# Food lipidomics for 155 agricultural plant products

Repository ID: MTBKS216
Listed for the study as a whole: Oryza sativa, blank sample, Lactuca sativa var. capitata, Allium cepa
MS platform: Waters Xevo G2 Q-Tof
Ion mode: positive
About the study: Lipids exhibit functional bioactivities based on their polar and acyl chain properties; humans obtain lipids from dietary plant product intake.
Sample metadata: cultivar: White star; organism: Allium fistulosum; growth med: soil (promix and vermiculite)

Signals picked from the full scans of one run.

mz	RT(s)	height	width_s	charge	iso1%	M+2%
275.2577	120	9.3e2	3	-	-	-
617.4192	120	6.3e2	4	-	-	-
690.5058	120	3.8e2	3	-	-	-
391.2765	120	3.1e2	3	-	-	-
144.9817	120	3.4e2	5	-	-	-
686.4525	121	1.1e3	3	-	-	-
583.4097	121	8.3e2	6	1	28	-
698.4369	121	5.1e2	3	-	-	-
300.2852	121	4.1e2	2	-	-	-
786.4947	121	3.3e2	4	-	-	-
522.3410	121	1.6e3	2	-	-	-
501.3500	121	3.1e2	2	-	-	-
347.3361	121	3.1e2	2	-	-	-
616.3937	121	3.1e2	2	-	-	-
1013.0391	121	9.1e2	1	-	-	-
691.4056	121	7.3e2	2	-	-	-
149.9348	121	6.0e2	4	-	-	-
603.4283	121	3.6e2	2	-	-	-
197.0015	121	3.0e2	3	-	-	-
687.4496	121	7.1e2	5	-	-	-
523.3565	121	5.9e2	3	-	-	-
698.4517	121	5.6e2	4	1	52	-
582.4016	121	3.0e2	2	-	-	-
691.3961	122	9.3e2	2	1	41	-
129.1006	122	3.9e2	2	-	-	-
600.4132	122	8.1e2	5	-	-	-
657.4304	122	3.7e2	2	-	-	-
1013.3015	122	3.2e2	3	-	-	-
674.4365	122	1.5e3	4	-	-	-
581.4060	122	3.0e2	5	-	-	-
703.4070	122	3.1e2	2	-	-	-
617.4170	123	7.0e2	2	-	-	-
171.1488	123	4.1e2	6	-	-	-
616.4296	123	3.1e2	2	-	-	-
686.4452	123	1.6e3	4	-	-	-
149.9288	123	5.9e2	2	-	-	-
698.4308	123	3.1e2	3	-	-	-
318.3044	123	2.9e2	3	-	-	-
336.3313	123	7.1e2	1	-	-	-
599.4009	123	5.3e2	2	-	-	-
